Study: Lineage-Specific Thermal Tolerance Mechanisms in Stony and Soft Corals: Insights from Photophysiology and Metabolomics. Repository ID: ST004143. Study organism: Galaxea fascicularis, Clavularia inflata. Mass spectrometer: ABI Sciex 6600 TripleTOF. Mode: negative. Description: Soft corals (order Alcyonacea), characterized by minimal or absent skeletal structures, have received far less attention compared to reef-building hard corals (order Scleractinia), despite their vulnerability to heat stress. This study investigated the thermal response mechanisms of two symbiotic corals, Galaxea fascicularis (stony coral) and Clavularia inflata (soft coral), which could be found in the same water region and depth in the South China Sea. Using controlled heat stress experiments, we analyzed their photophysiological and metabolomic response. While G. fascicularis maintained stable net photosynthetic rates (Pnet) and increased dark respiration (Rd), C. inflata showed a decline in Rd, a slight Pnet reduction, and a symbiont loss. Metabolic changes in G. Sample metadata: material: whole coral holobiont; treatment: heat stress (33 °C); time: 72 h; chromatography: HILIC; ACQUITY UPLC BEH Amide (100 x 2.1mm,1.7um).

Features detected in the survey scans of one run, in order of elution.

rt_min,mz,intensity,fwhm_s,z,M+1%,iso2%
0.35,708.865,1.5e6,4,-,-,-
0.36,505.171,1.0e7,3,-,-,-
0.36,302.065,8.1e6,3,-,-,-
0.36,301.066,7.4e6,3,-,-,-
0.36,270.070,6.9e6,3,-,-,-
0.36,303.063,3.5e6,3,-,-,-
0.36,276.979,3.4e6,3,-,-,-
0.36,248.973,3.2e6,3,-,-,-
0.36,285.084,3.1e6,3,-,-,-
0.36,305.179,2.4e6,3,-,-,-
0.36,716.852,2.2e6,4,-,-,-
0.36,266.097,2.1e6,3,-,-,-
0.36,472.969,2.0e6,3,-,-,-
0.36,461.273,2.0e6,3,-,-,-
0.36,674.885,1.8e6,3,-,-,-
0.36,96.960,1.6e6,3,-,-,-
0.37,277.054,1.1e7,3,-,-,-
0.37,469.018,7.8e6,3,-,-,-
0.37,326.883,5.7e6,3,-,-,-
0.37,473.013,4.5e6,3,-,-,-
0.37,280.895,4.0e6,3,-,-,-
0.37,284.085,3.5e6,3,-,-,-
0.37,267.975,2.6e6,3,-,-,-
0.37,419.892,1.2e6,4,-,-,-
0.39,471.210,8.1e6,3,-,-,-
0.39,121.030,7.3e6,2,-,-,-
0.40,321.211,9.5e6,3,-,-,-
0.40,489.305,8.9e6,3,-,-,-
0.40,307.065,7.4e6,3,-,-,-
0.40,367.195,7.2e6,2,-,-,-
0.40,547.404,5.8e6,3,-,-,-
0.40,306.187,4.5e6,3,-,-,-
0.40,112.040,1.7e6,4,-,-,-
0.41,505.300,8.7e6,3,-,-,-
0.41,381.232,8.4e6,3,-,-,-
0.41,561.420,8.4e6,3,1,47,-
0.41,380.154,4.4e6,4,-,-,-
0.41,184.062,4.1e6,3,-,-,-
0.41,521.294,3.9e6,3,-,-,-
0.41,541.288,3.6e6,3,-,-,-
0.41,589.451,3.2e6,5,-,-,-
0.41,497.295,3.0e6,7,-,-,-
0.41,507.278,2.3e6,5,-,-,-
0.42,271.138,9.8e6,3,-,-,-
0.42,397.227,9.4e6,3,-,-,-
0.42,246.992,9.0e6,6,-,-,-
0.42,140.035,8.9e6,5,-,-,-
0.42,166.051,8.3e6,5,-,-,-
0.42,328.899,7.3e6,4,-,-,-
0.42,263.023,5.9e6,3,-,-,-
0.42,591.301,5.6e6,3,-,-,-
0.42,589.415,5.0e6,3,-,-,-
0.42,114.010,4.4e6,4,-,-,-
0.42,276.140,4.2e6,3,-,-,-
0.42,280.913,4.2e6,3,-,-,-
0.42,258.008,3.5e6,3,-,-,-
0.42,79.956,3.2e6,4,-,-,-
0.42,253.810,2.8e6,3,-,-,-
0.42,222.884,2.6e6,5,-,-,-
0.42,263.132,2.3e6,6,-,-,-
0.42,533.388,2.0e6,4,-,-,-
0.43,220.887,9.2e6,4,-,-,-
0.43,226.830,8.4e6,3,-,-,-
0.43,593.259,5.7e6,3,-,-,-
0.43,271.640,5.6e6,4,-,-,-
0.43,215.002,5.0e6,5,-,-,-
0.43,282.186,4.0e6,2,-,-,-
0.43,619.461,3.4e6,6,-,-,-
0.44,203.083,9.7e6,4,-,-,-
0.44,622.233,8.5e6,3,-,-,-
0.44,220.062,7.1e6,3,-,-,-
0.44,183.012,6.2e6,2,-,-,-
0.44,349.205,5.8e6,3,-,-,-
0.44,274.987,4.0e6,4,-,-,-
0.44,509.294,3.9e6,6,-,-,-
0.44,373.141,3.7e6,2,-,-,-
0.44,234.077,3.4e6,4,-,-,-
0.44,288.778,3.0e6,4,-,-,-
0.44,403.195,2.6e6,3,-,-,-
0.44,247.028,2.5e6,4,-,-,-
0.44,315.137,2.4e6,3,-,-,-
0.45,509.331,1.0e7,3,-,-,-
0.45,523.310,9.7e6,5,-,-,-
0.45,196.843,8.6e6,5,-,-,-
0.45,495.315,6.8e6,3,-,-,-
0.45,277.111,6.2e6,3,-,-,-
0.45,327.953,6.1e6,3,-,-,-
0.45,278.849,5.2e6,3,-,-,-
0.45,506.222,5.2e6,3,-,-,-
0.45,564.228,5.1e6,3,-,-,-
0.45,608.218,4.9e6,3,-,-,-
0.45,198.840,4.9e6,5,-,-,-
0.45,337.184,4.7e6,3,-,-,-
0.45,152.035,3.5e6,3,-,-,-
0.45,177.067,3.5e6,3,-,-,-
0.45,276.851,3.1e6,3,-,-,-
0.46,276.088,8.5e6,3,-,-,-
0.46,233.057,8.3e6,4,-,-,-
0.46,112.986,5.9e6,3,-,-,-
0.46,424.180,5.6e6,3,-,-,-
0.46,624.467,5.2e6,2,1,53,-
0.46,323.169,5.0e6,3,-,-,-
0.46,91.055,4.4e6,5,-,-,-
0.46,210.041,4.3e6,3,-,-,-
0.46,309.153,4.2e6,3,-,-,-
0.46,134.025,3.9e6,3,-,-,-
0.46,656.493,3.6e6,3,-,-,-
0.46,525.326,2.4e6,5,-,-,-
0.46,550.212,2.0e6,3,-,-,-
0.46,127.974,1.8e6,4,-,-,-
0.46,373.957,1.5e6,3,-,-,-
0.46,326.900,1.5e6,3,-,-,-
0.46,226.036,1.5e6,3,-,-,-
0.46,136.015,1.5e6,4,-,-,-
0.46,262.920,1.3e6,3,-,-,-
0.46,136.999,9.5e5,3,-,-,-
0.47,795.530,9.5e6,3,-,-,-
0.47,642.478,8.9e6,2,-,-,-
0.47,221.085,6.5e6,3,-,-,-
0.47,610.451,6.4e6,3,-,-,-
0.47,236.096,4.5e6,2,-,-,-
0.47,162.056,3.7e6,3,-,-,-
0.47,383.190,3.7e6,5,-,-,-
0.47,188.398,2.1e6,3,-,-,-
0.47,626.481,2.0e6,3,-,-,-
0.47,298.921,2.0e6,3,-,-,-
0.47,94.005,1.2e6,3,-,-,-
0.48,201.070,9.2e6,3,-,-,-
0.48,614.446,5.4e6,3,-,-,-
0.48,198.006,4.0e6,4,-,-,-
0.48,202.062,3.6e6,4,-,-,-
0.48,389.270,3.0e6,5,-,-,-
0.48,563.399,2.7e6,3,-,-,-
0.48,115.030,2.6e6,4,-,-,-
0.48,137.941,1.2e6,3,-,-,-
0.50,586.451,1.1e7,4,1,40,-
0.50,648.452,8.0e6,3,-,-,-
0.50,136.040,5.6e6,3,-,-,-
0.50,481.900,4.7e6,5,1,45,-
0.50,480.901,4.5e6,6,2,36,-
0.50,522.217,2.9e6,3,-,-,-
0.50,602.478,2.5e6,3,-,-,-
0.50,495.279,2.4e6,8,-,-,-
0.50,471.169,1.8e6,3,-,-,-
0.50,208.000,1.7e6,10,-,-,-
0.50,118.030,7.8e5,3,-,-,-
0.51,327.233,1.1e7,3,-,-,-
0.51,317.143,7.4e6,3,-,-,-
0.51,442.191,5.3e6,3,-,-,-
0.51,504.894,5.3e6,5,1,50,-
0.51,82.961,4.6e6,4,-,-,-
0.51,159.971,4.0e6,4,-,-,-
0.51,96.009,3.7e6,5,-,-,-
0.51,191.046,3.2e6,3,-,-,-
0.51,207.070,2.8e6,3,-,-,-
0.51,79.957,1.4e6,3,-,-,-
0.52,275.202,9.5e6,3,-,-,-
0.52,165.041,6.7e6,3,-,-,-
0.52,279.233,6.7e6,3,-,-,-
0.52,150.056,5.8e6,5,-,-,-
0.52,100.999,5.4e6,7,-,-,-
0.52,94.981,3.7e6,5,-,-,-
0.52,82.030,3.0e6,10,-,-,-
0.52,1064.562,2.9e6,2,1,86,-
0.52,223.073,2.5e6,5,-,-,-
0.52,107.036,2.2e6,9,-,-,-
0.53,421.296,1.1e7,4,1,28,-
0.53,392.146,1.1e7,3,-,-,-
0.53,461.364,9.5e6,3,-,-,-
0.53,99.020,9.0e6,7,-,-,-
0.53,287.202,8.1e6,3,-,-,-
0.53,534.105,8.0e6,2,-,-,-
0.53,112.999,7.7e6,4,-,-,-
0.53,139.113,6.4e6,3,-,-,-
0.53,156.067,6.3e6,3,-,-,-
0.53,531.069,6.1e6,4,-,-,-
0.53,683.428,6.0e6,3,-,-,-
0.53,289.181,5.9e6,3,-,-,-
0.53,188.963,5.8e6,3,-,-,-
0.53,630.477,5.7e6,4,-,-,-
0.53,96.960,5.6e6,4,-,-,-
0.53,110.036,5.2e6,5,-,-,-
0.53,644.494,5.2e6,2,-,-,-
0.53,124.040,4.8e6,3,-,-,-
0.53,1034.550,3.8e6,3,1,68,-
0.53,253.217,3.7e6,3,-,-,-
0.53,295.191,3.7e6,2,-,-,-
0.53,504.095,3.5e6,3,-,-,-
0.53,829.598,3.4e6,5,-,-,-
0.53,811.589,3.4e6,3,-,-,-
0.53,93.021,3.2e6,5,-,-,-
0.53,157.052,2.3e6,6,-,-,-
0.53,111.020,2.1e6,5,-,-,-
0.53,100.004,1.9e6,4,-,-,-
0.54,78.919,9.7e6,3,-,-,-
0.54,593.385,8.9e6,3,1,45,-
0.54,763.467,8.9e6,3,-,-,-
0.54,616.461,8.5e6,3,-,-,-
0.54,426.229,7.6e6,3,-,-,-
0.54,761.453,6.8e6,3,-,-,-
0.54,831.541,6.3e6,5,-,-,-
0.54,177.067,5.4e6,3,-,-,-
0.54,813.601,4.6e6,3,-,-,-
0.54,812.594,4.4e6,3,-,-,-
0.54,165.067,4.3e6,5,-,-,-
0.54,323.259,3.8e6,3,-,-,-
0.54,535.380,3.7e6,2,-,-,-
0.54,91.022,3.5e6,3,-,-,-
0.54,99.009,2.8e6,4,-,-,-
0.54,533.364,2.5e6,3,-,-,-
0.54,158.047,2.2e6,7,-,-,-
0.54,143.036,2.2e6,8,-,-,-
0.55,331.228,1.0e7,2,-,-,-
0.55,499.343,9.9e6,3,-,-,-
0.55,251.104,9.0e6,2,-,-,-
0.55,207.012,8.6e6,3,-,-,-
0.55,269.191,6.7e6,4,-,-,-
0.55,303.197,6.6e6,4,-,-,-
0.55,224.027,6.3e6,5,-,-,-
0.55,355.228,5.1e6,3,-,-,-
0.55,591.370,4.6e6,3,-,-,-
0.55,225.025,4.4e6,5,-,-,-
0.55,652.386,3.8e6,3,-,-,-
0.55,561.215,1.9e6,3,-,-,-
0.56,375.181,1.0e7,5,-,-,-
0.56,197.118,7.9e6,3,-,-,-
0.56,409.179,5.3e6,3,-,-,-
0.56,600.431,5.2e6,3,-,-,-
0.56,196.062,4.7e6,5,-,-,-
0.56,419.208,4.5e6,7,-,-,-
0.56,294.133,4.4e6,3,-,-,-
0.56,412.180,3.4e6,5,-,-,-
0.56,518.240,3.3e6,3,-,-,-
0.56,431.208,2.9e6,4,-,-,-
0.57,491.229,9.1e6,3,-,-,-
0.57,574.415,8.3e6,3,-,-,-
0.57,461.291,4.9e6,3,-,-,-
0.57,503.246,3.0e6,3,-,-,-
0.58,362.136,8.6e6,3,-,-,-
0.58,597.396,8.4e6,3,-,-,-
0.58,362.237,7.1e6,7,-,-,-
0.58,475.343,7.1e6,4,-,-,-
0.58,780.520,6.1e6,3,-,-,-
0.58,507.332,3.9e6,3,-,-,-
0.58,289.217,2.6e6,5,-,-,-
0.60,135.031,9.0e6,9,-,-,-
0.60,293.132,8.8e6,4,-,-,-
0.60,203.083,6.3e6,3,-,-,-
0.60,493.354,5.9e6,2,-,-,-
0.60,274.145,4.7e6,8,-,-,-
0.60,430.224,4.4e6,3,-,-,-
0.60,570.330,3.7e6,3,-,-,-
0.61,285.117,1.1e7,4,2,32,-
0.61,214.072,9.7e6,5,-,-,-
0.61,286.125,9.1e6,5,-,-,-
0.61,301.181,6.5e6,3,-,-,-
0.61,377.197,5.4e6,8,-,-,-
0.61,299.166,4.8e6,3,-,-,-
0.61,317.176,3.6e6,5,-,-,-
0.61,315.161,2.3e6,3,-,-,-
0.62,265.160,9.2e6,2,-,-,-
0.62,309.150,9.0e6,2,-,-,-
0.62,446.312,5.6e6,4,-,-,-
0.63,236.990,9.5e6,5,-,-,-
0.63,407.208,8.2e6,6,-,-,-
0.63,736.520,7.9e6,3,-,-,-
0.63,311.295,5.5e6,9,-,-,-
0.63,415.262,5.0e6,3,-,-,-
0.64,253.254,8.0e6,3,-,-,-
0.64,813.484,7.4e6,5,-,-,-
0.64,165.989,5.1e6,3,-,-,-
0.65,152.996,1.0e7,3,-,-,-
0.65,259.243,1.0e7,2,-,-,-
0.65,427.262,8.4e6,3,-,-,-
0.65,463.226,7.9e6,5,-,-,-
0.65,439.179,7.5e6,4,-,-,-
0.65,553.269,7.4e6,3,-,-,-
0.65,305.249,5.9e6,3,-,-,-
0.65,632.457,5.6e6,3,-,-,-
0.65,423.289,5.4e6,3,-,-,-
0.65,415.179,3.6e6,6,-,-,-
0.65,361.238,2.9e6,13,-,-,-
0.65,636.441,2.6e6,4,-,-,-
0.66,175.149,7.4e6,3,-,-,-
0.66,747.518,7.2e6,4,-,-,-
0.66,291.197,7.2e6,7,-,-,-
0.66,289.181,4.9e6,7,-,-,-
0.66,309.280,4.2e6,5,-,-,-
0.66,343.228,4.0e6,3,-,-,-
0.66,250.189,3.9e6,3,-,-,-
0.66,325.202,3.7e6,6,-,-,-
0.66,773.532,2.9e6,5,-,-,-
0.67,771.517,1.0e7,5,-,-,-
0.67,505.203,9.8e6,4,-,-,-
0.67,866.517,8.6e6,5,-,-,-
0.67,293.212,7.8e6,5,-,-,-
0.67,441.322,7.1e6,5,-,-,-
0.67,363.254,6.4e6,11,-,-,-
0.67,709.432,6.1e6,6,-,-,-
0.67,837.483,5.7e6,3,-,-,-
0.67,349.202,5.6e6,11,-,-,-
0.67,994.698,4.2e6,3,-,-,-
0.67,167.108,3.4e6,5,-,-,-
0.68,91.030,1.0e7,13,-,-,-
0.68,99.020,7.4e6,2,-,-,-
0.68,1070.560,6.6e6,7,-,-,-
0.68,79.030,6.5e6,12,-,-,-
0.68,409.296,3.6e6,7,-,-,-
0.68,82.041,3.3e6,9,-,-,-
0.69,103.015,9.5e6,4,-,-,-
0.69,381.265,8.9e6,9,1,28,-
0.69,89.014,8.0e6,11,-,-,-
0.69,135.020,5.6e6,14,-,-,-
0.69,509.349,4.6e6,5,-,-,-
0.69,509.241,4.1e6,3,-,-,-
0.69,329.176,4.1e6,2,-,-,-
0.69,786.529,3.3e6,7,-,-,-
0.69,339.218,2.4e6,7,-,-,-
0.69,95.025,2.0e6,12,-,-,-
0.71,588.411,7.4e6,5,1,39,-
0.71,215.002,4.0e6,12,-,-,-
0.71,82.030,3.6e6,11,-,-,-
0.71,75.009,2.5e6,11,-,-,-
0.71,105.046,2.5e6,11,-,-,-
0.71,75.808,1.5e6,3,-,-,-
0.71,178.051,1.5e6,6,-,-,-
0.71,273.222,1.1e6,4,-,-,-
0.72,477.359,7.0e6,11,-,-,-
0.72,307.265,5.2e6,7,-,-,-
0.72,118.041,1.7e6,11,-,-,-
0.72,118.965,1.0e6,6,-,-,-
0.73,493.354,3.9e6,6,1,43,-
0.73,595.421,3.9e6,5,1,43,-
0.73,319.192,2.7e6,4,-,-,-
0.73,274.987,2.7e6,9,-,-,-
0.73,295.264,2.3e6,4,-,-,-
0.73,231.212,1.9e6,6,-,-,-
0.73,260.247,1.8e6,5,-,-,-
0.73,185.999,1.6e6,7,-,-,-
0.73,325.215,1.4e6,6,-,-,-
0.73,385.259,1.4e6,5,-,-,-
0.73,96.960,1.3e6,9,-,-,-
0.74,257.228,8.7e6,5,-,-,-
0.74,297.280,5.2e6,9,-,-,-
0.74,209.057,4.8e6,5,-,-,-
0.74,254.067,3.7e6,9,-,-,-
0.74,121.004,2.8e6,10,-,-,-
0.74,120.057,1.9e6,10,-,-,-
0.74,222.041,1.9e6,7,-,-,-
0.74,216.981,1.9e6,11,-,-,-
0.74,238.036,1.6e6,7,-,-,-
0.74,230.997,1.5e6,9,-,-,-
0.74,133.992,1.5e6,3,-,-,-
0.74,708.505,1.4e6,5,-,-,-
0.74,111.009,1.3e6,6,-,-,-
0.74,338.242,1.2e6,5,-,-,-
0.74,113.036,1.2e6,5,-,-,-
0.74,782.540,1.0e6,6,-,-,-
0.75,267.233,8.8e6,4,1,23,-
0.75,305.176,5.7e6,9,-,-,-
0.75,117.929,4.6e6,11,-,-,-
0.75,274.003,4.5e6,10,-,-,-
0.75,110.036,4.2e6,11,-,-,-
0.75,269.212,4.1e6,10,-,-,-
0.75,230.013,4.0e6,11,-,-,-
0.75,313.181,3.5e6,7,-,-,-
0.75,107.036,2.9e6,9,-,-,-
0.75,87.009,2.9e6,11,-,-,-
0.75,335.044,2.6e6,11,-,-,-
0.75,199.134,2.6e6,7,-,-,-
0.75,363.181,2.2e6,5,-,-,-
0.75,272.020,2.2e6,6,-,-,-
0.75,93.021,2.2e6,11,-,-,-
0.75,119.036,2.0e6,11,-,-,-
0.75,97.029,2.0e6,9,-,-,-
0.75,143.036,2.0e6,10,-,-,-
0.75,111.020,1.7e6,11,-,-,-
0.75,268.083,1.6e6,5,-,-,-
0.75,134.036,1.6e6,8,-,-,-
0.75,181.052,1.5e6,7,-,-,-
0.75,465.304,1.5e6,7,-,-,-
0.75,265.148,1.5e6,10,-,-,-
0.75,212.057,1.4e6,7,-,-,-
0.75,399.158,1.4e6,3,-,-,-
0.75,110.025,1.4e6,3,-,-,-
0.75,348.190,1.4e6,5,-,-,-
0.75,241.160,1.2e6,5,-,-,-
0.76,439.343,4.4e6,4,-,-,-
0.76,1097.728,3.6e6,6,1,60,-
0.76,185.010,3.3e6,9,-,-,-
0.76,271.207,2.7e6,4,-,-,-
0.76,212.002,2.0e6,7,-,-,-
0.76,248.080,2.0e6,6,-,-,-
0.76,224.057,1.8e6,5,-,-,-
0.76,379.285,1.7e6,7,-,-,-
0.76,289.217,1.5e6,4,-,-,-
0.76,195.103,1.5e6,8,-,-,-
0.76,200.986,1.4e6,11,-,-,-
0.76,137.941,1.4e6,9,-,-,-
0.76,133.052,1.3e6,7,-,-,-
